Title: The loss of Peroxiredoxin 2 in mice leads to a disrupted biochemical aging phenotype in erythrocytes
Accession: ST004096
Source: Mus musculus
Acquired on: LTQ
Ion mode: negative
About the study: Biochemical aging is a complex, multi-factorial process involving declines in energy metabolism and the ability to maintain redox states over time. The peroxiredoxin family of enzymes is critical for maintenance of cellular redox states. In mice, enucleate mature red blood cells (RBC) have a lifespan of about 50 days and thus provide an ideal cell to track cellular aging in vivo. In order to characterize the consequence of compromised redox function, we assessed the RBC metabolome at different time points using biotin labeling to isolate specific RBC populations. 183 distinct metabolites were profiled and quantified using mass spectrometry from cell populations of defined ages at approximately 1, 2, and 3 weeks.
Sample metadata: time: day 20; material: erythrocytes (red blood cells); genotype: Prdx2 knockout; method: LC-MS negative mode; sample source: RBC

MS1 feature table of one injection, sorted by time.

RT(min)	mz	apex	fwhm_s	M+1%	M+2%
6.65	372.7	2.8e3	17	-	-
6.66	314.2	1.5e3	11	-	-
6.66	302.4	1.5e3	5	-	-
6.66	404.0	1.3e3	3	-	-
6.67	351.1	3.2e3	9	-	-
6.67	332.8	1.8e3	7	-	-
6.69	392.9	1.5e3	5	-	-
6.70	330.4	2.4e3	8	-	-
6.70	313.3	1.3e3	4	-	-
6.70	329.4	1.7e3	3	-	-
6.73	106.3	1.2e4	6	-	-
6.73	300.1	2.8e3	4	-	-
6.73	298.6	1.4e3	3	-	-
6.73	294.1	1.3e3	4	-	-
6.75	448.9	1.4e3	2	-	-
6.76	325.1	1.4e3	5	-	-
6.76	431.1	1.3e3	4	-	-
6.77	301.1	3.0e3	18	-	-
6.79	252.4	2.9e3	15	-	-
6.79	300.5	2.1e3	6	-	-
6.79	408.0	1.5e3	3	-	-
6.79	328.2	1.4e3	5	-	-
6.81	294.7	1.5e3	17	-	-
6.82	315.1	1.3e3	6	-	-
6.82	280.4	1.3e3	14	-	-
6.83	274.1	1.3e3	8	-	-
6.86	330.7	2.0e3	17	-	-
6.88	316.6	2.9e3	33	-	-
6.88	363.4	2.6e3	11	-	-
6.92	316.3	2.6e3	7	-	-
6.94	106.3	1.4e4	12	-	-
6.94	286.9	2.2e3	3	-	-
6.94	350.4	1.9e3	4	-	-
6.94	288.0	1.3e3	10	-	-
6.95	311.5	1.5e3	3	-	-
6.95	204.3	1.4e3	7	-	-
6.96	372.3	1.6e3	4	-	-
6.96	237.1	1.5e3	4	-	-
6.97	300.3	2.3e3	7	-	-
6.97	247.0	1.9e3	16	-	-
